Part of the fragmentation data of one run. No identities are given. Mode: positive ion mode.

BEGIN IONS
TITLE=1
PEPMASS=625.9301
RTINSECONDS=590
133.085 63
144.078 35
166.089 28
177.113 37
188.102 41
283.262 100
419.228 18
END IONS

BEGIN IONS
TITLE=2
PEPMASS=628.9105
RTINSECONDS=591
133.086 10
144.076 7
166.091 6
177.113 9
283.261 24
284.266 8
628.909 100
END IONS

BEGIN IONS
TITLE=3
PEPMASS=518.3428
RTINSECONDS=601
144.076 6
166.090 7
515.393 33
516.396 36
518.343 100
END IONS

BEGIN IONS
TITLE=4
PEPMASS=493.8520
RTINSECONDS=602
133.089 100
144.078 51
177.115 61
333.191 50
END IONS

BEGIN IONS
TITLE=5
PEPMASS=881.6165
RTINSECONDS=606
881.617 100
END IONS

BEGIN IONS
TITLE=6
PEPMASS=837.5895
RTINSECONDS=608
836.564 2
837.589 100
837.853 2
END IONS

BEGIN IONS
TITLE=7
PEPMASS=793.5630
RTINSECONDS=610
793.563 100
END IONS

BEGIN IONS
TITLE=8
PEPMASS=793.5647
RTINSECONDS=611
133.088 1
793.564 100
END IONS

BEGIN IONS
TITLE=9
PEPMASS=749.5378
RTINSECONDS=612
747.515 2
749.538 100
END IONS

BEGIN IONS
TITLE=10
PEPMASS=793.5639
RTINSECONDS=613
793.563 100
END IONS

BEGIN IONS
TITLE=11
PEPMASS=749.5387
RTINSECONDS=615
749.539 100
END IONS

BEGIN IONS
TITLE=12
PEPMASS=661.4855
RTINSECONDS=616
659.475 1
661.486 100
END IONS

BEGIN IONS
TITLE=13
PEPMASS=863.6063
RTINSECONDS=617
133.084 3
863.606 100
END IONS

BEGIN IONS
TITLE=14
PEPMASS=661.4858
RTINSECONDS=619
133.084 1
661.486 100
END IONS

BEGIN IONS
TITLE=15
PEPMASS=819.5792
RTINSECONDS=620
184.071 2
819.578 100
END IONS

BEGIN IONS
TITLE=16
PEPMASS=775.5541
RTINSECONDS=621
133.085 2
184.070 2
775.555 100
END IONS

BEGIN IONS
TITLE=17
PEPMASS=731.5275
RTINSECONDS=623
729.532 2
731.529 100
END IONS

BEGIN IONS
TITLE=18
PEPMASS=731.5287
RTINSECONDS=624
731.527 100
END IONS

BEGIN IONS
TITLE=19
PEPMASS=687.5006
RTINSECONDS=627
687.501 100
END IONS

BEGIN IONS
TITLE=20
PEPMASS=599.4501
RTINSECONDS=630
135.046 2
599.450 100
END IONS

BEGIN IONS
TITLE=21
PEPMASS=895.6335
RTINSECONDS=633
895.632 100
END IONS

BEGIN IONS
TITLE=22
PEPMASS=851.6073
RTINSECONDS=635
177.115 3
851.606 100
END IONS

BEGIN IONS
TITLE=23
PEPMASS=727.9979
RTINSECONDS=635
133.088 100
144.077 30
166.092 44
177.112 60
377.212 31
END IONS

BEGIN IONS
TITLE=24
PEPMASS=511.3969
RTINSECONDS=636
511.397 100
END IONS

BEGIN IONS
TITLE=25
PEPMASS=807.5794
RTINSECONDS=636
184.074 5
807.579 100
END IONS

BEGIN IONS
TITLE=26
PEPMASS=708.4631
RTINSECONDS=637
133.086 6
144.076 7
166.090 6
177.116 4
184.072 3
188.103 3
232.128 3
377.217 4
419.222 3
708.461 100
END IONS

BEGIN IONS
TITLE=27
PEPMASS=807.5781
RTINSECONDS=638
184.075 7
283.263 2
807.579 100
END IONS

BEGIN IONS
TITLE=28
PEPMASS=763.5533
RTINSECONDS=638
184.075 3
763.552 100
END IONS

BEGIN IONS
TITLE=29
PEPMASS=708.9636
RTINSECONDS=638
133.084 7
144.078 7
166.088 6
177.115 5
421.238 5
708.962 100
END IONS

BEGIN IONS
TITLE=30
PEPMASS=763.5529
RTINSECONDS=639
184.074 3
686.449 2
759.602 1
760.597 1
763.554 100
END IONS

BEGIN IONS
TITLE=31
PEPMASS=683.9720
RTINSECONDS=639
133.087 100
144.078 87
166.090 90
177.113 61
188.104 42
221.138 50
311.292 35
333.190 34
377.218 26
485.349 27
680.440 25
681.446 46
END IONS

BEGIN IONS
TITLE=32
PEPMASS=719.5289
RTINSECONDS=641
184.074 1
686.445 1
686.953 1
719.529 100
END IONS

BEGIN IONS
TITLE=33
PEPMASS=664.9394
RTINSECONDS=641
133.087 6
144.077 9
166.091 6
177.112 6
188.105 3
664.938 100
END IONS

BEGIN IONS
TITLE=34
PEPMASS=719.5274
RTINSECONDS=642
719.528 100
END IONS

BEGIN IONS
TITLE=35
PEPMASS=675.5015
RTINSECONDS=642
642.424 2
642.922 2
643.430 1
675.502 100
END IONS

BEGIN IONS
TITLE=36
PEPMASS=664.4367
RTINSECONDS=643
133.084 6
144.076 8
166.087 4
177.115 6
221.142 4
377.212 6
664.437 100
END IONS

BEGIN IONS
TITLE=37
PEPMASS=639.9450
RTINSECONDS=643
133.086 100
144.077 62
166.090 50
177.113 79
188.106 78
210.117 35
221.138 39
232.132 28
333.189 41
377.214 61
421.247 28
613.335 26
END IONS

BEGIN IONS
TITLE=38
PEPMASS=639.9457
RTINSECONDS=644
133.086 93
134.088 42
144.077 76
166.090 46
177.113 100
188.100 37
221.136 34
333.185 49
377.215 30
421.241 36
613.340 30
END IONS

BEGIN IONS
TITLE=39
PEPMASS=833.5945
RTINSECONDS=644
184.078 2
833.594 100
END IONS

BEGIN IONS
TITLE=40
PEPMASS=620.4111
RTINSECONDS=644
102.068 3
133.084 4
144.077 2
166.092 3
177.112 6
188.104 3
210.116 2
377.212 2
421.240 3
613.346 4
617.451 2
618.447 2
620.410 100
END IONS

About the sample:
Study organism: Homo sapiens
Mass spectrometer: maXis
Material: child mattress dust
Health: no asthma
Data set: Mattress Dust
Tags: asthma
